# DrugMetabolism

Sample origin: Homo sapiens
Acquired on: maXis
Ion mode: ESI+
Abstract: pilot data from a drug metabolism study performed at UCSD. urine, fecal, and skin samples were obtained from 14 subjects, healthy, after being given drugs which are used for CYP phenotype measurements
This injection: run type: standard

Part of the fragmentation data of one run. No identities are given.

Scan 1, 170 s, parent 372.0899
203.036:9 | 293.199:8 | 298.126:14 | 299.091:10 | 326.086:17 | 328.079:10 | 330.945:10 | 354.087:19 | 354.886:12 | 372.095:100

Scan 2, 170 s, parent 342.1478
147.061:2 | 240.119:2 | 268.113:2 | 278.090:2 | 282.125:3 | 295.094:4 | 296.089:3 | 312.105:2 | 327.125:4 | 342.146:100

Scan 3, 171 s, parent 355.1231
149.070:7 | 152.086:4 | 162.078:7 | 282.123:20 | 283.123:7 | 296.141:7 | 297.150:36 | 299.126:4 | 300.169:6 | 355.124:100

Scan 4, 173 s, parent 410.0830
145.047:5 | 182.063:31 | 206.898:6 | 290.869:7 | 297.141:7 | 300.979:7 | 330.131:100 | 333.143:11 | 378.091:9 | 384.964:8

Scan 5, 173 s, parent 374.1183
120.089:9 | 223.030:12 | 254.823:9 | 271.932:8 | 312.097:29 | 321.964:7 | 326.115:18 | 349.011:11 | 372.110:9 | 374.119:100

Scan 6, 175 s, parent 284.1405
136.074:7 | 139.095:3 | 229.059:3 | 241.111:3 | 243.135:4 | 268.105:5 | 269.119:18 | 272.134:5 | 272.319:3 | 284.141:100

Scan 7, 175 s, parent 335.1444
136.077:4 | 150.091:15 | 151.098:15 | 152.091:15 | 182.065:44 | 183.066:7 | 299.154:6 | 300.165:12 | 333.146:100 | 335.144:15

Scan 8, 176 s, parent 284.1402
120.994:2 | 200.854:2 | 224.038:2 | 241.127:2 | 241.854:2 | 242.898:3 | 257.109:3 | 269.118:7 | 272.132:7 | 284.141:100

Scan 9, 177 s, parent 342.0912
117.920:8 | 141.057:8 | 222.020:7 | 252.058:7 | 267.045:8 | 277.074:7 | 327.071:15 | 334.901:7 | 340.114:8 | 342.093:100

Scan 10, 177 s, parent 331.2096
120.080:28 | 150.093:58 | 166.029:21 | 180.049:19 | 182.063:55 | 184.062:15 | 297.144:25 | 298.148:19 | 329.119:56 | 331.206:100

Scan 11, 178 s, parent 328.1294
120.083:76 | 150.091:51 | 180.050:100 | 182.061:34 | 269.126:33 | 281.107:37 | 297.142:33 | 298.064:39 | 313.090:84 | 326.088:46

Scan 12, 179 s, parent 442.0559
82.944:7 | 136.077:15 | 182.065:100 | 254.125:8 | 265.112:8 | 282.128:16 | 320.825:10 | 362.098:22 | 363.095:10 | 365.114:12

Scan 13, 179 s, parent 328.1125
80.949:4 | 149.070:5 | 150.093:13 | 182.069:5 | 255.110:5 | 280.109:8 | 295.130:8 | 312.077:4 | 326.098:11 | 328.112:100

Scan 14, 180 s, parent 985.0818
334.054:16 | 336.056:5 | 352.065:3 | 364.065:100 | 365.065:24 | 366.060:32 | 367.058:4 | 382.067:3 | 644.011:47 | 876.715:3

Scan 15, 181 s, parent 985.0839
334.051:11 | 335.060:7 | 364.009:4 | 364.063:100 | 365.069:23 | 366.058:27 | 367.061:6 | 382.072:7 | 644.006:49 | 645.007:4

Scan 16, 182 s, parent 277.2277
147.081:4 | 171.082:4 | 172.082:3 | 173.096:2 | 213.129:11 | 214.133:7 | 215.144:16 | 216.147:7 | 275.221:100 | 277.226:22

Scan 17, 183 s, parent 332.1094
248.058:3 | 253.108:3 | 254.116:2 | 289.084:2 | 294.135:4 | 295.142:18 | 296.146:4 | 330.112:100 | 332.109:56

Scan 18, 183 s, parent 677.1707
348.072:100 | 349.078:17 | 350.066:22 | 351.069:19 | 352.091:49 | 353.105:11 | 366.078:48 | 368.069:10 | 368.101:11 | 574.814:12

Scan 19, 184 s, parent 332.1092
213.089:3 | 248.059:3 | 253.108:4 | 254.114:2 | 294.134:6 | 295.143:22 | 296.145:5 | 330.111:100 | 332.110:60

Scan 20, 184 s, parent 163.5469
99.053:95 | 115.039:100 | 122.040:73 | 129.043:60 | 136.059:85

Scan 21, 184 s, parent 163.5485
97.509:12 | 106.515:5 | 130.556:4 | 138.059:7 | 144.996:5 | 145.559:7 | 148.564:17 | 153.542:10 | 163.548:100

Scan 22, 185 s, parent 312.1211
192.925:3 | 210.930:3 | 227.050:3 | 228.056:3 | 230.070:3 | 235.128:3 | 271.098:7 | 292.073:4 | 310.098:17 | 312.122:100

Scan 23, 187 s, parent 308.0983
109.104:6 | 144.996:6 | 165.022:7 | 191.074:6 | 196.100:7 | 205.113:6 | 226.043:13 | 272.125:6 | 306.238:8 | 308.095:100

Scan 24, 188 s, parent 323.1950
170.093:11 | 189.080:10 | 209.066:31 | 244.031:20 | 249.084:17 | 250.093:38 | 290.107:10 | 291.118:100 | 292.069:11 | 323.196:76

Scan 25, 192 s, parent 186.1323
84.960:6 | 127.095:24 | 128.097:10 | 145.105:21 | 162.926:7 | 163.001:12 | 163.116:100 | 164.120:17 | 181.128:11 | 186.133:16

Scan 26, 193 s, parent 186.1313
75.025:14 | 85.915:9 | 103.057:8 | 127.094:23 | 128.099:12 | 144.996:16 | 145.105:41 | 163.116:100 | 181.125:21 | 186.133:21

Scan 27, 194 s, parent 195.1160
116.004:6 | 116.993:6 | 125.034:4 | 135.058:7 | 139.053:15 | 175.119:6 | 195.115:100

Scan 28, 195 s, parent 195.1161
76.973:7 | 83.023:8 | 125.060:5 | 135.061:6 | 136.966:5 | 139.053:11 | 151.100:7 | 152.976:8 | 159.024:7 | 195.115:100

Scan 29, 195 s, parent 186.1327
75.029:7 | 103.059:7 | 127.093:17 | 145.112:6 | 163.116:100 | 164.121:8 | 170.009:6 | 181.048:6 | 181.126:19 | 181.949:6

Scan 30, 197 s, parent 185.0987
84.960:6 | 89.044:8 | 98.991:6 | 127.094:15 | 128.103:6 | 145.105:29 | 160.993:11 | 163.116:100 | 181.091:6 | 181.128:17

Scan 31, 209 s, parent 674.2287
182.063:18 | 297.148:61 | 298.156:16 | 300.162:20 | 301.170:12 | 328.112:100 | 329.116:17 | 331.132:73 | 332.134:14 | 674.227:17

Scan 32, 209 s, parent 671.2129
182.070:12 | 282.120:7 | 297.150:28 | 298.152:16 | 300.164:17 | 328.114:100 | 329.121:10 | 330.120:11 | 331.130:24 | 362.087:7

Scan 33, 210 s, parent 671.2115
282.124:12 | 297.148:38 | 298.152:18 | 300.168:13 | 328.114:100 | 329.117:28 | 330.116:13 | 331.133:30 | 361.094:12 | 671.215:28

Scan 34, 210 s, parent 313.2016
177.962:12 | 191.055:10 | 192.926:9 | 194.857:6 | 195.954:8 | 252.812:9 | 278.924:8 | 290.925:5 | 311.255:5 | 313.198:100

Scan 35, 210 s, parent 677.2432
297.156:45 | 298.154:36 | 300.160:41 | 301.177:17 | 328.111:85 | 329.119:32 | 331.132:100 | 332.137:28 | 364.110:35 | 674.235:32

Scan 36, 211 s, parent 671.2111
282.122:18 | 297.148:82 | 298.154:18 | 328.111:100 | 329.116:29 | 330.110:18 | 331.133:39 | 361.087:18 | 364.113:23 | 671.208:23

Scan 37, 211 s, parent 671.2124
282.127:9 | 297.155:21 | 300.170:8 | 327.265:8 | 328.111:100 | 329.105:18 | 362.094:16 | 549.960:8 | 625.140:11 | 671.212:33

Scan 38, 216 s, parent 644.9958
268.186:86 | 276.898:63 | 410.796:69 | 421.241:65 | 478.783:71 | 524.694:63 | 530.846:53 | 561.020:57 | 587.054:63 | 638.640:100

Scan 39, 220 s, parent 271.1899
186.232:5 | 186.928:6 | 244.078:5 | 254.243:5 | 255.159:9 | 256.149:5 | 271.190:100

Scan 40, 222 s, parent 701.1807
83.020:5 | 159.003:5 | 294.087:10 | 296.101:29 | 312.096:9 | 314.105:6 | 644.007:100 | 645.008:16 | 656.907:5 | 671.032:5

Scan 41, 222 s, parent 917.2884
83.021:12 | 251.124:10 | 296.212:9 | 296.256:100 | 297.259:32 | 313.118:6 | 637.911:10 | 644.005:6 | 734.890:8 | 793.751:7

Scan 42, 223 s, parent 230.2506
80.946:10 | 148.985:5 | 157.887:5 | 178.009:5 | 212.240:7 | 230.250:100

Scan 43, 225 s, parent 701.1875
253.030:6 | 288.918:7 | 294.091:26 | 296.104:34 | 311.132:26 | 312.098:12 | 327.112:6 | 604.197:11 | 644.013:100 | 645.007:12

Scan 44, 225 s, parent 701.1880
294.091:8 | 296.103:14 | 297.110:5 | 311.126:14 | 312.098:15 | 327.124:9 | 589.180:6 | 644.014:100 | 645.007:12 | 701.189:7

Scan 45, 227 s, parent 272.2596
82.944:7 | 100.079:10 | 153.126:10 | 165.071:10 | 213.133:14 | 232.903:8 | 250.942:8 | 254.250:91 | 255.051:10 | 272.263:100

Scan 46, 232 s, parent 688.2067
130.101:11 | 284.099:13 | 296.103:100 | 299.124:64 | 300.125:28 | 311.130:27 | 312.126:10 | 314.149:24 | 429.313:13 | 688.198:14

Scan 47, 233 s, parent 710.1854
318.086:18 | 321.107:100 | 322.106:23 | 327.112:13 | 333.115:11 | 336.093:23 | 647.255:16 | 707.180:12 | 708.177:12 | 710.185:25

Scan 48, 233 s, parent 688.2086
284.103:4 | 296.064:4 | 296.104:100 | 297.108:25 | 299.123:65 | 311.125:29 | 312.131:8 | 314.145:28 | 685.200:5 | 688.209:7

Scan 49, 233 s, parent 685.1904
147.028:3 | 281.082:7 | 296.105:100 | 297.107:29 | 297.778:3 | 298.109:11 | 299.123:37 | 311.128:25 | 521.886:3 | 685.185:5

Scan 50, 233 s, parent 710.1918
226.959:11 | 318.090:100 | 321.103:46 | 322.111:13 | 336.093:9 | 370.235:10 | 472.775:10 | 617.204:12 | 643.225:16 | 647.251:10

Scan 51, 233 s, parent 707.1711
318.084:65 | 318.825:11 | 319.080:9 | 321.101:16 | 336.089:14 | 615.200:8 | 643.950:12 | 644.015:100 | 645.008:17 | 707.175:9

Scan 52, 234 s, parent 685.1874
281.080:3 | 296.104:100 | 297.109:24 | 299.122:25 | 300.128:3 | 311.127:39 | 312.139:5 | 314.149:4 | 540.979:2 | 605.104:3

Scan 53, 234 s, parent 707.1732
318.093:23 | 319.088:6 | 321.108:5 | 359.861:5 | 529.071:5 | 594.191:5 | 644.009:100 | 646.003:8 | 646.247:9 | 707.176:11

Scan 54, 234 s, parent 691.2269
242.924:16 | 296.100:46 | 297.111:20 | 299.123:100 | 300.118:21 | 311.126:25 | 314.142:15 | 315.149:15 | 412.749:14 | 688.168:15

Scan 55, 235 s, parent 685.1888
219.030:8 | 296.105:100 | 297.106:8 | 299.120:10 | 311.131:36 | 314.148:12 | 527.848:7 | 543.041:7 | 548.986:7 | 580.802:7

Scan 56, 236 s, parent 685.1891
99.985:4 | 177.114:4 | 253.079:4 | 296.105:100 | 297.107:18 | 299.123:25 | 300.122:11 | 311.131:17 | 312.133:4 | 622.805:4

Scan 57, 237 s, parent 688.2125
296.105:100 | 297.108:22 | 298.106:4 | 299.123:31 | 311.129:40 | 312.124:9 | 314.148:20 | 685.185:8 | 686.194:6 | 688.214:6

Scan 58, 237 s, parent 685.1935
278.026:3 | 287.002:3 | 296.105:100 | 297.105:30 | 299.125:21 | 311.128:13 | 312.134:9 | 314.153:6 | 629.005:4 | 644.015:5

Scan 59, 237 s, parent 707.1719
301.179:8 | 313.016:8 | 318.085:100 | 321.115:8 | 336.089:18 | 341.189:10 | 643.227:13 | 644.015:83 | 645.006:16 | 651.718:9

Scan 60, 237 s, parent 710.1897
309.013:11 | 318.082:100 | 319.093:13 | 321.117:24 | 336.096:16 | 563.013:15 | 590.001:10 | 675.311:11 | 681.007:11 | 710.187:21
